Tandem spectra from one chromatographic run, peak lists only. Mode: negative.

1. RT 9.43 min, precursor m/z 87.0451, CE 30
masses: [51.9474, 63.9826, 87.0452]
heights: [319, 282, 999]

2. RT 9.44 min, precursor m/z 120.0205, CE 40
masses: [61.9884, 66.0098, 93.0207]
heights: [102, 138, 999]

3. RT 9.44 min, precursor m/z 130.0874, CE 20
masses: [111.8054, 116.9201, 130.0874]
heights: [86, 73, 999]

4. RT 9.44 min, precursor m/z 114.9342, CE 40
masses: [84.9392, 86.9539, 97.9313, 99.9257, 114.9341]
heights: [12, 7, 209, 17, 999]

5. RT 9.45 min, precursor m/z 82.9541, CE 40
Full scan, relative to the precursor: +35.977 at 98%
masses: [68.0178, 82.9541]
heights: [39, 999]

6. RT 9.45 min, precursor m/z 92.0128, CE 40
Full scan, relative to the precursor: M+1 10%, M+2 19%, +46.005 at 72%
masses: [65.0146, 66.0100]
heights: [999, 831]

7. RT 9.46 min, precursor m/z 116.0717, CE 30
masses: [99.9258, 116.0717]
heights: [999, 89]

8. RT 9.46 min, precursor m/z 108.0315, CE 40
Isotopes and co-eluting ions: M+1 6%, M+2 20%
masses: [59.9300, 66.0098, 83.9674, 108.0312]
heights: [138, 716, 127, 999]

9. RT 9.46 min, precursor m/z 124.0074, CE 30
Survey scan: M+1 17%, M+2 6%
masses: [79.9571, 92.0201, 124.0073]
heights: [307, 54, 999]

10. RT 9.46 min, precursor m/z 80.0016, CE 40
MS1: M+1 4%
masses: [80.0016]
heights: [999]

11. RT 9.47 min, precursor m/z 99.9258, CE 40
masses: [56.9865, 69.6661, 72.7432, 77.7980, 99.9259]
heights: [24, 23, 26, 22, 999]

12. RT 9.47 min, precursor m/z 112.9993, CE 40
masses: [68.9958, 112.9993]
heights: [999, 260]

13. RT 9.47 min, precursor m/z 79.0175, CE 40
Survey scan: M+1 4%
masses: [66.1241, 79.0176]
heights: [119, 999]

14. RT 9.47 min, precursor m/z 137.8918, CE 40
masses: [77.9656, 108.0217, 137.8918]
heights: [72, 303, 999]

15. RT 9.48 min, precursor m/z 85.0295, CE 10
masses: [84.9512, 84.9907, 85.0044, 85.0295]
heights: [196, 999, 885, 359]

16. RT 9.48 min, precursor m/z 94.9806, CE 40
masses: [76.9700, 94.9806]
heights: [999, 974]

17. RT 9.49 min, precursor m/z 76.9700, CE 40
masses: [66.7365, 68.9891, 76.9701]
heights: [65, 61, 999]

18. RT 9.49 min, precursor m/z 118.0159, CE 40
masses: [90.0098, 100.9259, 118.0159]
heights: [124, 999, 346]

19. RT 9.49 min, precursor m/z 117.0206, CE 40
masses: [99.9258, 117.0207]
heights: [999, 83]

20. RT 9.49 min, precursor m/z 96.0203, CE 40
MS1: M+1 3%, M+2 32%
masses: [61.9766, 77.9697, 96.0203]
heights: [20, 68, 999]

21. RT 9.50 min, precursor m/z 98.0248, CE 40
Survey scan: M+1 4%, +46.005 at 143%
masses: [55.7677, 98.0247]
heights: [64, 999]

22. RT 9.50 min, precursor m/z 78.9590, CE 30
masses: [72.2761, 78.9592]
heights: [263, 999]

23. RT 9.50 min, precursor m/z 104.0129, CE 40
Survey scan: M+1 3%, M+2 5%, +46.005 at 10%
masses: [73.8506, 88.3695, 104.0129]
heights: [50, 50, 999]

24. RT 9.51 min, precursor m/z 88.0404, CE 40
masses: [60.7485, 61.5277]
heights: [926, 999]

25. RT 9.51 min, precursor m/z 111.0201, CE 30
masses: [50.2397, 52.7940, 64.8488, 68.0256, 92.1537, 108.6619, 111.0223]
heights: [566, 521, 505, 999, 441, 426, 707]

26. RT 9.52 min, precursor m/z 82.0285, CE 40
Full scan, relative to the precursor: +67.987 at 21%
masses: [65.4098, 82.0286]
heights: [88, 999]

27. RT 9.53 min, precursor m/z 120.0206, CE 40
masses: [66.0100, 93.0208]
heights: [163, 999]

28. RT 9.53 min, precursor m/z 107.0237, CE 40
masses: [60.1288, 60.8165, 75.1250, 107.0242]
heights: [242, 282, 307, 999]

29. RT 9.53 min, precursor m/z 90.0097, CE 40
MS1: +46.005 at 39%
masses: [52.4676, 57.7269, 66.2328, 78.2763, 87.4154, 90.0101]
heights: [138, 144, 145, 161, 195, 999]

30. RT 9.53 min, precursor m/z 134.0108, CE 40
masses: [66.0101, 69.0549, 72.9749, 107.0242, 134.0116]
heights: [851, 275, 272, 496, 999]

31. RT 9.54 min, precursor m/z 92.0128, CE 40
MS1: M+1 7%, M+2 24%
masses: [52.3471, 66.0105, 68.5509, 78.0395, 81.2066]
heights: [778, 999, 941, 828, 876]

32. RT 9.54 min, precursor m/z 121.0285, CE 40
masses: [65.0147, 66.0098, 83.9771, 93.0215, 94.0178, 94.0245]
heights: [410, 296, 304, 665, 490, 999]

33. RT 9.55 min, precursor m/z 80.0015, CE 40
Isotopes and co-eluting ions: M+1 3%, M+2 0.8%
masses: [76.9041, 80.0019]
heights: [154, 999]

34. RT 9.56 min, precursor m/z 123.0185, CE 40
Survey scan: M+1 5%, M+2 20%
masses: [51.9128, 71.5755, 106.3318, 123.0195]
heights: [88, 91, 99, 999]

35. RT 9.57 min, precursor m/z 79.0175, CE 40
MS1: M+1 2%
masses: [50.7780, 53.9127, 75.4998, 79.0176]
heights: [513, 619, 652, 999]

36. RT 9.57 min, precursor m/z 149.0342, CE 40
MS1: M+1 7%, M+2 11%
masses: [88.3276, 116.0601]
heights: [999, 882]

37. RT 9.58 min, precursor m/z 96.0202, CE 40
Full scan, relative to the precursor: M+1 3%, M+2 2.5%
masses: [54.4590, 69.0093, 89.4386, 90.4442, 96.0206]
heights: [15, 18, 17, 17, 999]

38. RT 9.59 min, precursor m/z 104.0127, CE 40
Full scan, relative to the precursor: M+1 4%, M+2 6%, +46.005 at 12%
masses: [58.7922, 74.8371, 87.4022, 90.4450, 104.0132]
heights: [585, 509, 465, 457, 999]

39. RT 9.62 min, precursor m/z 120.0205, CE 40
masses: [66.0101, 93.0210]
heights: [134, 999]

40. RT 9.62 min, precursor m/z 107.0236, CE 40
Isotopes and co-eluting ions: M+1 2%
masses: [64.0069, 66.0102, 107.0241]
heights: [354, 421, 999]

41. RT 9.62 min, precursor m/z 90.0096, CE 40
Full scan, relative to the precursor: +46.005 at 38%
masses: [51.0770, 75.0141, 79.0062, 81.9372, 82.1034]
heights: [765, 743, 952, 809, 999]

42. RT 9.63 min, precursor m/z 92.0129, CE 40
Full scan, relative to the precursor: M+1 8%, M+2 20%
masses: [66.0104, 68.9658, 78.5174]
heights: [999, 966, 855]

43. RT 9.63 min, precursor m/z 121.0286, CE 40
masses: [53.8952, 65.0146, 66.0102, 91.9134, 93.0212, 94.0178, 94.0243, 100.0529]
heights: [342, 480, 311, 359, 882, 638, 999, 323]

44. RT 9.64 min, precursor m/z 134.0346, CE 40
masses: [57.9853, 66.0100, 80.9913, 85.0162, 93.0215, 94.0582, 106.0286, 107.0242, 108.0317, 134.0357]
heights: [74, 999, 82, 87, 152, 80, 80, 512, 70, 383]

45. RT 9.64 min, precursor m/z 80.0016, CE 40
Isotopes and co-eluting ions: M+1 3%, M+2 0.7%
masses: [75.7907, 80.0018]
heights: [185, 999]

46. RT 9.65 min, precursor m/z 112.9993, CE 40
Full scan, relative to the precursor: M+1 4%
masses: [54.3583, 60.4293, 112.9996]
heights: [101, 123, 999]

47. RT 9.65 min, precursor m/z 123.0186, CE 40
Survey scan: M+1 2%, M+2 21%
masses: [59.6713, 85.5603, 116.5295, 123.0200]
heights: [628, 621, 572, 999]

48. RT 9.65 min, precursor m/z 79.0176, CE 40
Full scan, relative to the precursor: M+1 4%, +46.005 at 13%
masses: [55.1289, 57.9201, 79.0179]
heights: [99, 89, 999]

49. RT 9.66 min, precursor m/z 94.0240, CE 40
masses: [66.0104, 94.0247]
heights: [477, 999]

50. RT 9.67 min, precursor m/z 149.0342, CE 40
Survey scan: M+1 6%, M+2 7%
masses: [73.8038, 76.1166, 122.7467]
heights: [999, 959, 935]

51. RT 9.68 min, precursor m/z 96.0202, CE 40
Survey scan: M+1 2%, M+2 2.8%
masses: [82.2188, 96.0205]
heights: [17, 999]

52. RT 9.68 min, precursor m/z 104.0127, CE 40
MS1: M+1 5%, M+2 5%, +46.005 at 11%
masses: [50.7891, 84.7080, 91.3369, 99.4374, 104.0136]
heights: [340, 356, 409, 476, 999]

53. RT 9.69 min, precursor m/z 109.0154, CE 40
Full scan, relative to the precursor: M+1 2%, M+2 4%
masses: [75.1891, 89.8178, 109.0161]
heights: [175, 205, 999]

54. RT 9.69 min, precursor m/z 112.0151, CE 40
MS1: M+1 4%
masses: [50.3568, 72.1806, 112.0160]
heights: [519, 507, 999]

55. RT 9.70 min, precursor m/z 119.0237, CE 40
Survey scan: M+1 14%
masses: [50.6472, 54.7028, 59.3031, 66.0103, 93.0212]
heights: [382, 502, 367, 999, 430]

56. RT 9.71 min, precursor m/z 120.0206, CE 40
masses: [66.0100, 93.0210]
heights: [131, 999]

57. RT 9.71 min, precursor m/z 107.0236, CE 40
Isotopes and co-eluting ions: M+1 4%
masses: [63.2263, 72.2352]
heights: [999, 828]

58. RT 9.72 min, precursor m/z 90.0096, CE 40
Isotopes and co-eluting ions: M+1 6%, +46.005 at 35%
masses: [56.9282, 58.0009, 61.4899, 90.0100]
heights: [152, 215, 152, 999]

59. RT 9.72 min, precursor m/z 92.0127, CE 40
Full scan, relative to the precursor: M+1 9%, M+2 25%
masses: [66.0097, 72.9291, 84.9251]
heights: [999, 697, 753]

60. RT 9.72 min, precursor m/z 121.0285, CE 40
masses: [69.1000, 73.2618, 74.5746, 111.4809]
heights: [865, 759, 999, 822]

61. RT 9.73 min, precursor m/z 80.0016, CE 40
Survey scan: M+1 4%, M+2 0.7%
masses: [53.6900, 80.0020]
heights: [181, 999]

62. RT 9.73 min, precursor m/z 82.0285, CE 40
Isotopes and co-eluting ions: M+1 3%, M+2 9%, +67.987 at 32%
masses: [70.1733, 82.0287]
heights: [97, 999]

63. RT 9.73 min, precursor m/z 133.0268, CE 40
masses: [66.0102, 133.0279]
heights: [137, 999]

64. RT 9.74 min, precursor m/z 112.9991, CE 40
masses: [53.1362, 62.8499, 112.9996]
heights: [112, 110, 999]

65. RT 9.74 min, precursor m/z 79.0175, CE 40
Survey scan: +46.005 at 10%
masses: [59.6111, 61.6763, 79.0179]
heights: [590, 524, 999]

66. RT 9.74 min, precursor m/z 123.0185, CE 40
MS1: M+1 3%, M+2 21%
masses: [55.3000, 94.9359, 103.2809, 123.0193]
heights: [90, 107, 103, 999]

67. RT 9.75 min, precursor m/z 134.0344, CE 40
masses: [54.0082, 66.0103]
heights: [268, 999]

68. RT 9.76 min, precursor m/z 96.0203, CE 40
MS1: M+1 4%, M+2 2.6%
masses: [72.1151, 87.2936, 96.0206]
heights: [19, 18, 999]

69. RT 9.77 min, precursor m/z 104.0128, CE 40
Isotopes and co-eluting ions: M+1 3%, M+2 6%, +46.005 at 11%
masses: [54.3656, 87.9787, 92.3711, 98.6842, 104.0134]
heights: [316, 348, 385, 354, 999]

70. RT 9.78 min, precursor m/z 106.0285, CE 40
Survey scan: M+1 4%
masses: [76.7755, 106.0293]
heights: [147, 999]

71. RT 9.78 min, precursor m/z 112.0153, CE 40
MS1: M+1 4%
masses: [69.5097, 96.2665, 112.0160]
heights: [447, 480, 999]

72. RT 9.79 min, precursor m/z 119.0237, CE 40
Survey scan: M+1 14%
masses: [50.7547, 54.9843, 58.4829, 66.0102, 93.0215, 106.8204]
heights: [318, 280, 328, 999, 323, 304]

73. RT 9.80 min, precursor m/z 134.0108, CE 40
masses: [52.9495, 66.0101, 93.0209, 107.0245, 107.0366, 129.1185, 134.0117]
heights: [56, 524, 56, 262, 60, 46, 999]

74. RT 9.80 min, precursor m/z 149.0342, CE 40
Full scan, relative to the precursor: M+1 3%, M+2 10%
masses: [65.9446, 66.0104, 66.9407, 94.0288, 149.0355]
heights: [457, 885, 443, 544, 999]

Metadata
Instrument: Thermo Orbitrap Exploris 120
Run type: pooled QC
Sample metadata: chromatography: HILIC; Premier ZHILIC column (2.1 × 100 mm, 1.7 μm); material: Colon
Dataset: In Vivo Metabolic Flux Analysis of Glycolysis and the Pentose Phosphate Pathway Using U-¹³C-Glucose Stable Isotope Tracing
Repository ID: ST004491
